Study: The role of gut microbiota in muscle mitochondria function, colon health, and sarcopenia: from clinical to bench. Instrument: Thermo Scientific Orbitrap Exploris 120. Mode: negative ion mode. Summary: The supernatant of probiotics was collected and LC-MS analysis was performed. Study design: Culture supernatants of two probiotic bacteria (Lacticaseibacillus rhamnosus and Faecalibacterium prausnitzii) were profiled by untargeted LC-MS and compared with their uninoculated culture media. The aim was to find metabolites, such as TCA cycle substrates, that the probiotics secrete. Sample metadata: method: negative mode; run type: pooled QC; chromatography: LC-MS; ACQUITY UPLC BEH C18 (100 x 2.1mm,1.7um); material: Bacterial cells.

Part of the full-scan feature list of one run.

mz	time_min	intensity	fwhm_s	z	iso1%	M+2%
254.1	0.80	6.8e5	5	-	-	-
225.1	0.80	4.3e5	11	-	-	-
127.0	0.81	1.4e6	9	-	-	-
269.1	0.81	1.1e6	6	-	-	-
317.1	0.81	1.1e6	3	1	14	-
315.1	0.81	5.7e5	10	-	-	-
194.1	0.81	2.7e5	7	-	-	-
157.1	0.82	1.1e6	4	-	-	-
761.4	0.82	4.9e5	4	1	63	-
721.4	0.82	4.1e5	5	-	-	-
805.4	0.83	1.6e6	5	1	42	-
133.1	0.83	1.0e6	11	-	-	-
152.0	0.83	7.2e5	3	-	-	-
351.1	0.83	5.9e5	3	-	-	-
363.1	0.83	5.4e5	7	-	-	-
81.0	0.83	4.0e5	7	-	-	-
266.1	0.83	1.8e5	9	-	-	-
79.9	0.83	1.5e5	5	-	-	-
340.2	0.83	1.2e5	5	-	-	-
780.4	0.84	2.8e5	7	-	-	-
144.0	0.84	1.5e5	5	-	-	-
397.1	0.86	2.6e5	6	-	-	-
534.2	0.86	2.0e5	3	-	-	-
753.4	0.86	1.8e5	6	-	-	-
431.2	0.87	8.5e5	4	1	15	-
807.4	0.87	1.6e5	5	-	-	-
737.4	0.88	3.8e5	5	-	-	-
280.1	0.88	2.8e5	6	-	-	-
336.1	0.88	1.8e5	3	-	-	-
224.1	0.89	1.2e6	4	-	-	-
91.1	0.89	1.1e6	3	-	-	-
270.1	0.89	4.1e5	11	-	-	-
395.1	0.89	4.0e5	3	1	31	-
821.4	0.89	3.8e5	11	1	54	-
406.2	0.89	3.5e5	3	-	-	-
309.1	0.90	2.4e6	3	-	-	-
243.1	0.90	1.7e6	5	-	-	-
428.2	0.90	1.3e6	17	-	-	-
459.2	0.90	1.0e6	9	-	-	-
765.4	0.90	5.4e5	7	1	47	-
384.1	0.90	4.5e5	3	-	-	-
344.1	0.90	3.5e5	6	-	-	-
334.1	0.90	2.7e5	3	-	-	-
242.2	0.91	2.2e6	3	-	-	-
362.1	0.91	1.8e6	5	-	-	-
849.4	0.91	1.7e6	6	1	44	-
329.2	0.91	6.3e5	4	-	-	-
809.4	0.91	4.5e5	6	-	-	-
797.4	0.91	2.5e5	4	-	-	-
357.1	0.91	2.3e5	5	-	-	-
221.1	0.92	9.5e5	4	-	-	-
173.0	0.92	9.1e5	10	-	-	-
893.5	0.92	8.3e5	7	1	41	-
135.0	0.92	7.7e5	5	-	-	-
857.4	0.92	6.5e5	4	-	-	-
298.1	0.92	3.1e5	5	-	-	-
868.4	0.92	2.4e5	10	-	-	-
171.0	0.93	1.9e6	5	-	-	-
229.1	0.93	1.1e6	9	-	-	-
290.1	0.93	1.0e6	9	-	-	-
368.1	0.93	4.0e5	3	-	-	-
97.0	0.94	2.3e6	5	-	-	-
381.1	0.94	2.4e5	3	-	-	-
219.1	0.95	1.8e6	7	-	-	-
221.1	0.95	6.9e5	14	-	-	-
397.9	0.95	4.6e5	5	-	-	-
901.4	0.95	3.6e5	5	-	-	-
361.0	0.97	2.4e6	4	-	-	-
213.0	0.97	2.3e6	3	-	-	-
242.0	0.97	1.5e6	7	-	-	-
205.0	0.97	1.2e6	6	-	-	-
80.0	0.97	9.6e5	6	-	-	-
307.1	0.97	6.1e5	13	-	-	-
383.1	0.97	4.4e5	5	-	-	-
174.0	0.97	3.8e5	7	-	-	-
419.1	0.97	3.1e5	5	-	-	-
208.1	0.97	2.7e5	4	-	-	-
242.5	0.97	2.7e5	5	-	-	-
262.1	0.98	1.3e6	5	-	-	-
300.0	0.98	7.4e5	4	-	-	-
375.1	0.99	1.9e6	5	1	18	-
93.0	0.99	3.9e5	3	-	-	-
268.1	0.99	2.1e5	11	-	-	-
217.1	0.99	2.0e5	9	-	-	-
202.1	1.00	1.8e6	15	-	-	-
265.1	1.00	1.5e6	16	-	-	-
289.1	1.00	9.7e5	9	-	-	-
230.1	1.00	7.1e5	7	-	-	-
343.1	1.00	6.5e5	4	-	-	-
390.2	1.00	5.4e5	6	-	-	-
294.1	1.00	5.2e5	8	-	-	-
103.0	1.00	3.6e5	4	-	-	-
405.2	1.00	2.4e5	8	-	-	-
180.1	1.00	2.1e5	23	-	-	-
114.1	1.01	1.4e6	11	-	-	-
140.0	1.01	7.6e5	5	-	-	-
86.0	1.01	6.5e5	23	-	-	-
84.0	1.02	8.1e5	19	-	-	-
503.1	1.02	8.0e5	5	1	32	-
224.1	1.02	7.3e5	5	-	-	-
156.0	1.02	5.8e5	4	-	-	-
347.1	1.02	3.2e5	5	-	-	-
359.1	1.02	2.5e5	11	-	-	-
395.1	1.02	1.8e5	5	-	-	-
137.0	1.02	1.3e5	6	-	-	-
345.1	1.03	9.8e5	5	-	-	-
255.2	1.03	7.8e5	7	-	-	-
450.3	1.03	4.3e5	6	-	-	-
434.2	1.03	4.2e5	5	-	-	-
937.5	1.03	3.7e5	8	-	-	-
335.2	1.03	3.7e5	15	-	-	-
96.0	1.03	3.1e5	5	-	-	-
440.2	1.03	2.2e5	5	-	-	-
296.1	1.03	2.1e5	8	-	-	-
304.1	1.03	1.6e5	9	-	-	-
270.1	1.03	1.6e5	5	-	-	-
370.2	1.03	1.4e5	14	-	-	-
166.1	1.04	2.4e6	11	-	-	-
237.1	1.04	1.2e6	5	-	-	-
371.1	1.04	7.7e5	5	-	-	-
438.2	1.04	5.0e5	7	-	-	-
351.2	1.04	4.6e5	4	-	-	-
475.1	1.04	4.1e5	6	-	-	-
176.0	1.04	1.5e5	15	-	-	-
154.0	1.05	3.0e5	11	-	-	-
458.1	1.05	1.1e5	7	-	-	-
404.1	1.07	1.2e6	4	-	-	-
367.2	1.07	4.2e5	5	-	-	-
98.0	1.07	3.4e5	17	-	-	-
401.2	1.07	1.7e5	11	-	-	-
420.1	1.08	2.2e6	4	1	21	-
260.1	1.08	1.0e6	13	-	-	-
382.2	1.08	8.6e5	7	1	22	-
236.1	1.08	4.0e5	10	-	-	-
393.1	1.08	2.1e5	7	-	-	-
286.1	1.08	1.7e5	13	-	-	-
281.1	1.09	2.1e6	4	1	12	-
130.1	1.09	1.6e6	19	-	-	-
454.2	1.09	4.8e5	6	-	-	-
254.1	1.09	4.5e5	5	-	-	-
825.5	1.09	9.6e4	8	-	-	-
157.1	1.10	1.4e6	10	-	-	-
280.0	1.10	1.0e6	8	-	-	-
207.1	1.10	9.2e5	5	-	-	-
183.0	1.10	5.8e5	11	-	-	-
909.5	1.10	2.2e5	8	1	59	-
182.1	1.10	1.9e5	5	-	-	-
1020.5	1.10	1.6e5	6	1	56	-
336.1	1.10	9.6e4	5	-	-	-
145.1	1.11	1.1e6	11	-	-	-
128.0	1.11	8.0e5	11	-	-	-
139.0	1.11	5.4e5	12	-	-	-
373.1	1.11	4.1e5	7	1	19	-
83.0	1.11	3.6e5	13	-	-	-
152.0	1.11	3.1e5	17	-	-	-
406.1	1.11	3.0e5	10	-	-	-
203.1	1.11	2.1e5	11	-	-	-
296.1	1.11	1.9e5	11	-	-	-
433.2	1.11	1.8e5	8	-	-	-
281.1	1.12	2.1e6	3	-	-	-
311.1	1.12	1.9e6	7	1	18	-
220.1	1.12	1.5e6	12	-	-	-
348.0	1.12	1.2e6	11	1	25	16
363.0	1.12	1.1e6	9	-	-	-
381.1	1.12	8.5e5	5	-	-	-
332.0	1.12	8.1e5	10	-	-	-
173.1	1.12	3.0e5	3	-	-	-
247.0	1.12	2.1e5	12	-	-	-
1064.5	1.12	1.3e5	9	-	-	-
379.0	1.12	1.1e5	9	-	-	-
474.1	1.12	1.1e5	5	-	-	-
480.1	1.12	1.1e5	5	-	-	-
355.1	1.12	1.0e5	9	-	-	-
320.0	1.13	2.0e6	7	-	-	-
382.2	1.13	9.1e5	3	-	-	-
273.1	1.13	9.0e5	9	-	-	-
159.0	1.13	8.3e5	11	-	-	-
189.0	1.13	6.1e5	12	-	-	-
178.1	1.13	4.4e5	11	-	-	-
396.2	1.13	1.1e5	7	-	-	-
71.0	1.14	2.4e6	15	-	-	-
85.0	1.14	1.3e6	15	-	-	-
101.0	1.14	9.8e5	17	1	10	-
193.0	1.14	4.0e5	9	-	-	-
90.0	1.14	1.9e5	9	-	-	-
437.0	1.14	1.5e5	10	-	-	-
344.1	1.14	1.4e5	11	-	-	-
151.1	1.14	1.4e5	7	-	-	-
869.5	1.14	1.0e5	8	-	-	-
397.2	1.14	9.2e4	7	-	-	-
357.2	1.14	9.1e4	5	-	-	-
167.0	1.15	6.7e5	10	-	-	-
392.1	1.15	6.6e5	6	-	-	-
222.1	1.15	1.8e5	14	-	-	-
298.1	1.15	1.2e5	10	-	-	-
100.0	1.15	1.1e5	11	-	-	-
419.2	1.15	9.1e4	5	-	-	-
301.1	1.16	1.4e6	15	-	-	-
188.0	1.16	9.2e5	9	-	-	-
252.0	1.16	8.3e5	11	-	-	-
